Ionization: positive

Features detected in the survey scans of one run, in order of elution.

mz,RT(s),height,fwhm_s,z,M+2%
475.397,1009,9.1e1,11,-,-
503.426,1009,8.7e1,4,-,-
477.417,1009,8.5e1,6,-,-
474.393,1009,6.6e1,3,-,-
664.665,1009,6.5e1,4,-,-
678.681,1009,6.1e1,4,-,-
555.565,1009,4.1e1,2,-,-
628.541,1009,1.2e2,9,-,-
648.638,1009,8.6e1,7,-,-
411.364,1009,7.4e1,12,-,-
516.442,1009,7.2e1,18,-,-
448.385,1009,7.2e1,21,-,-
466.427,1009,6.9e1,5,-,-
354.290,1009,6.4e1,6,-,-
102.092,1009,5.6e1,25,-,-
405.320,1009,5.4e1,7,-,-
682.621,1009,4.9e1,5,-,-
385.295,1009,4.7e1,6,-,-
548.518,1010,1.1e2,10,-,-
335.285,1010,1.0e2,9,-,-
437.387,1010,9.1e1,3,-,-
394.335,1010,7.5e1,4,-,-
567.576,1010,6.5e1,10,-,-
395.337,1010,4.5e1,3,-,-
434.378,1010,4.4e1,6,-,-
383.332,1010,3.9e1,4,-,-
452.405,1010,1.0e2,9,-,-
499.403,1010,1.0e2,23,-,-
587.468,1010,7.9e1,3,-,-
629.527,1010,7.2e1,3,-,-
422.370,1010,7.1e1,12,-,-
641.538,1010,5.9e1,3,-,-
349.294,1010,4.2e1,4,-,-
435.367,1011,7.5e1,10,-,-
217.106,1011,7.4e1,26,-,-
648.649,1011,7.3e1,3,-,-
425.383,1011,7.0e1,8,-,-
610.637,1011,6.7e1,4,-,-
544.467,1011,6.6e1,6,-,-
412.380,1011,4.8e1,5,-,-
704.535,1011,4.4e1,7,-,-
427.385,1011,4.3e1,5,-,-
380.326,1011,8.6e1,13,-,-
518.461,1011,8.3e1,6,-,-
728.598,1011,5.7e1,6,-,-
630.480,1011,5.4e1,5,-,-
195.126,1011,3.9e1,15,-,-
700.571,1012,1.0e2,3,-,-
452.402,1012,9.8e1,6,-,-
640.551,1012,9.5e1,3,-,-
437.376,1012,8.9e1,6,-,-
425.377,1012,8.2e1,12,-,-
555.464,1012,7.4e1,10,-,-
714.578,1012,7.1e1,6,-,-
291.257,1012,5.7e1,14,-,-
602.556,1012,1.1e2,6,-,-
492.442,1012,8.8e1,6,-,-
526.534,1012,8.3e1,5,-,-
530.451,1012,7.4e1,7,-,-
381.323,1012,6.2e1,12,-,-
354.285,1012,5.8e1,7,-,-
420.350,1012,4.3e1,6,-,-
832.639,1012,3.7e1,5,-,-
379.307,1013,1.1e2,16,-,-
558.486,1013,9.7e1,5,-,-
616.580,1013,9.6e1,19,-,-
455.390,1013,9.6e1,6,-,-
511.398,1013,6.8e1,6,-,-
367.312,1013,6.0e1,10,-,-
689.529,1013,5.5e1,7,-,-
622.624,1013,1.2e2,25,1,-
557.456,1013,1.1e2,14,-,-
459.356,1013,1.0e2,15,-,-
582.601,1013,1.0e2,11,-,-
510.497,1013,1.0e2,8,-,-
515.430,1013,9.3e1,7,-,-
584.489,1013,8.3e1,4,-,-
408.362,1013,7.6e1,22,-,-
627.508,1013,6.1e1,4,-,-
414.284,1013,5.0e1,5,-,-
352.310,1013,4.2e1,13,-,-
552.547,1014,1.3e2,9,-,-
571.470,1014,1.2e2,12,-,-
524.515,1014,1.1e2,5,-,-
447.361,1014,1.1e2,7,-,-
534.502,1014,1.1e2,15,-,-
451.390,1014,9.9e1,6,-,-
473.377,1014,8.9e1,6,-,-
443.340,1014,8.8e1,18,-,-
453.406,1014,7.6e1,6,-,-
703.551,1014,6.6e1,17,-,-
462.401,1014,6.2e1,5,-,-
669.570,1014,5.8e1,9,-,-
635.635,1014,5.8e1,8,-,-
433.360,1014,4.8e1,6,-,-
663.666,1014,4.5e1,17,-,-
697.598,1014,4.5e1,4,-,-
560.508,1014,1.1e2,8,-,-
636.643,1014,1.0e2,33,-,-
506.463,1014,1.0e2,11,-,-
509.480,1014,7.6e1,4,-,-
676.657,1014,7.3e1,3,-,-
610.510,1014,7.2e1,5,-,-
394.347,1014,6.9e1,3,-,-
313.239,1014,6.9e1,17,-,-
652.677,1014,5.9e1,5,-,-
508.478,1015,1.2e2,7,-,-
607.564,1015,1.1e2,5,-,-
850.263,1015,1.0e2,6,1,81
415.306,1015,9.8e1,17,-,-
544.477,1015,7.9e1,8,-,-
664.677,1015,7.1e1,19,-,-
712.610,1015,6.2e1,5,-,-
565.560,1015,5.8e1,4,-,-
751.537,1015,5.3e1,4,-,-
377.301,1015,5.2e1,5,-,-
672.647,1015,4.4e1,4,-,-
865.274,1015,4.1e1,3,-,-
864.282,1015,4.1e1,4,-,-
358.267,1015,3.8e1,5,-,-
573.463,1015,1.3e2,15,-,-
850.256,1015,8.2e1,5,-,-
450.405,1015,8.1e1,11,-,-
497.400,1015,7.2e1,5,-,-
667.560,1015,5.8e1,5,-,-
730.565,1015,5.0e1,6,-,-
747.585,1015,4.7e1,4,-,-
853.257,1015,3.9e1,4,-,-
393.316,1016,9.4e1,3,-,-
698.604,1016,8.8e1,7,-,-
650.655,1016,8.2e1,15,-,-
442.363,1016,4.6e1,5,-,-
291.253,1016,4.5e1,7,-,-
215.128,1016,4.1e1,4,-,-
383.331,1016,4.1e1,7,-,-
758.604,1016,3.9e1,3,-,-
620.615,1016,1.3e2,5,-,-
638.656,1016,7.0e1,5,-,-
661.503,1016,6.2e1,8,-,-
434.377,1016,5.1e1,4,-,-
382.330,1016,3.8e1,5,-,-
574.528,1017,1.0e2,4,-,-
550.190,1017,8.8e1,7,-,-
663.498,1017,7.3e1,3,-,-
516.448,1017,6.3e1,5,-,-
696.597,1017,5.5e1,6,-,-
355.295,1017,4.1e1,4,-,-
704.727,1017,3.8e1,5,-,-
481.437,1017,1.1e2,4,-,-
632.601,1017,1.1e2,4,-,-
568.577,1017,1.0e2,10,-,-
634.632,1017,1.0e2,5,-,-
558.468,1017,8.1e1,4,-,-
626.528,1017,7.8e1,6,-,-
411.367,1017,6.9e1,6,-,-
541.149,1017,6.8e1,5,-,-
644.617,1017,6.8e1,11,-,-
433.354,1017,5.3e1,4,-,-
426.396,1017,5.3e1,3,-,-
699.613,1017,5.0e1,5,-,-
369.314,1017,5.0e1,4,-,-
406.344,1017,4.5e1,3,-,-
520.144,1017,4.3e1,2,-,-
704.709,1017,4.1e1,9,-,-
398.369,1017,4.0e1,7,-,-
393.321,1018,1.1e2,18,-,-
455.392,1018,1.0e2,4,-,-
521.475,1018,9.1e1,10,-,-
439.395,1018,8.3e1,18,-,-
551.186,1018,6.3e1,4,-,-
519.143,1018,5.8e1,5,-,-
707.519,1018,5.7e1,4,-,-
354.294,1018,5.6e1,4,-,-
402.296,1018,5.2e1,18,-,-
357.269,1018,1.2e2,9,-,-
530.458,1018,8.0e1,6,-,-
436.389,1018,6.8e1,4,-,-
582.492,1018,5.6e1,4,-,-
368.307,1018,5.0e1,3,-,-
409.355,1018,4.4e1,12,-,-
548.517,1019,1.3e2,5,-,-
659.527,1019,1.1e2,13,-,-
568.473,1019,1.0e2,6,-,-
789.485,1019,9.6e1,4,-,-
392.299,1019,9.0e1,4,-,-
645.506,1019,6.5e1,7,-,-
434.367,1019,4.3e1,4,-,-
359.249,1019,3.8e1,5,-,-
447.352,1019,1.0e2,5,-,-
610.629,1019,8.0e1,7,-,-
738.487,1019,6.9e1,3,-,-
785.469,1019,6.2e1,3,-,-
446.350,1019,5.6e1,7,-,-
427.400,1019,4.1e1,9,-,-
411.357,1020,7.4e1,4,-,-
596.501,1020,6.5e1,8,-,-
705.521,1020,5.2e1,3,-,-
412.388,1020,4.8e1,10,-,-
702.689,1020,4.2e1,3,-,-
437.381,1020,9.2e1,8,-,-
